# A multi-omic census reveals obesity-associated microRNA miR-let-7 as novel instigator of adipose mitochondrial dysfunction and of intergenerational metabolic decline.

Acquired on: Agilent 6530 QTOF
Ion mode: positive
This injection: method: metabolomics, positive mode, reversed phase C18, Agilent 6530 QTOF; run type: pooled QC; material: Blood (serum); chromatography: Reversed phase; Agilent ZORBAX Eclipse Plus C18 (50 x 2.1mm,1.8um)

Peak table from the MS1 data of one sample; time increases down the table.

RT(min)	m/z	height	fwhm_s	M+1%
4.85	714.344	1.5e3	1	-
4.85	527.162	1.3e3	5	-
4.86	263.078	1.4e3	7	-
4.86	923.259	6.7e2	10	-
4.87	439.174	2.4e3	7	-
4.87	521.177	1.1e3	1	-
4.87	77.040	2.4e3	6	-
4.87	165.092	2.3e3	9	-
4.87	81.070	1.0e3	6	-
4.96	1021.497	1.6e3	10	-
4.97	77.039	2.2e3	4	-
4.97	337.164	1.5e3	3	-
4.97	483.197	1.0e3	9	43
5.01	455.084	2.0e3	4	-
5.01	217.050	9.9e2	4	-
5.01	169.025	6.5e2	4	-
5.01	846.034	2.9e3	2	-
5.01	963.427	6.0e2	2	-
5.02	673.229	1.1e3	4	-
5.02	615.216	7.7e2	2	-
5.02	146.981	5.9e2	4	-
5.02	549.208	2.9e3	4	36
5.02	354.154	1.3e3	4	-
5.02	260.088	1.0e3	1	-
5.02	480.276	8.1e2	2	-
5.02	544.254	7.7e2	4	-
5.03	258.184	1.2e3	6	-
5.03	527.221	1.1e3	2	-
5.03	924.026	8.4e2	6	44
5.03	90.506	6.5e2	4	-
5.03	563.187	6.4e2	4	-
5.03	959.963	5.8e2	7	-
5.04	260.168	2.4e3	3	-
5.04	169.028	1.8e3	4	-
5.08	137.132	2.3e3	13	-
5.11	500.226	2.9e3	8	-
5.11	1010.361	1.6e3	4	-
5.15	543.140	9.7e2	4	-
5.16	107.070	1.9e3	3	-
5.16	348.218	8.5e2	14	-
5.16	294.204	6.0e2	14	-
5.20	309.228	1.7e3	7	-
5.20	98.986	7.6e2	14	-
5.20	694.142	7.0e2	30	-
5.24	959.975	6.1e2	12	-
5.28	673.237	6.7e2	11	-
5.32	263.082	1.0e3	13	-
5.36	246.242	2.2e3	11	-
5.36	116.071	1.9e3	6	-
5.38	418.187	1.5e3	4	-
5.38	140.068	1.2e3	6	-
5.38	98.983	9.0e2	4	-
5.39	158.003	2.9e3	32	-
5.39	102.012	6.8e2	13	-
5.49	89.060	2.9e3	11	-
5.49	147.079	2.7e3	23	-
5.49	103.054	1.6e3	11	-
5.49	93.071	1.1e3	11	-
5.49	45.034	1.0e3	15	-
5.53	122.964	1.2e3	38	-
5.53	172.955	6.9e2	16	-
5.57	140.963	7.2e2	18	-
5.57	142.963	5.9e2	21	-
5.61	109.099	1.1e3	16	-
5.61	924.018	1.1e3	31	-
5.61	385.196	7.9e2	22	-
5.61	944.991	7.0e2	24	-
5.65	169.122	2.3e3	9	-
5.65	277.145	1.8e3	14	-
5.65	110.013	8.9e2	16	-
5.65	572.260	6.8e2	19	-
5.69	512.332	2.8e3	6	-
5.69	81.938	1.2e3	39	-
5.69	505.178	8.9e2	9	-
5.69	632.297	8.6e2	17	-
5.69	113.964	6.2e2	9	-
5.73	290.267	2.8e3	4	-
5.73	106.086	1.5e3	57	-
5.73	302.209	1.4e3	4	-
5.73	154.967	8.8e2	30	-
5.73	289.170	8.5e2	4	-
5.73	68.993	7.4e2	37	-
5.75	342.168	2.3e3	5	-
5.75	328.321	1.8e3	2	-
5.75	184.986	1.2e3	21	-
5.75	156.040	9.9e2	10	-
5.75	90.008	7.4e2	20	-
5.75	131.929	6.1e2	36	-
5.75	323.172	5.8e2	7	-
5.76	81.521	1.4e3	38	-
5.76	304.284	1.0e3	2	-
5.76	145.079	9.1e2	9	-
5.76	195.996	1.1e3	4	-
5.76	88.509	6.7e2	12	-
5.76	258.166	6.5e2	5	-
5.76	149.985	6.0e2	18	-
5.77	403.144	9.2e2	4	-
5.77	312.216	7.6e2	3	-
5.77	169.123	6.6e2	5	-
5.77	354.245	6.6e2	4	-
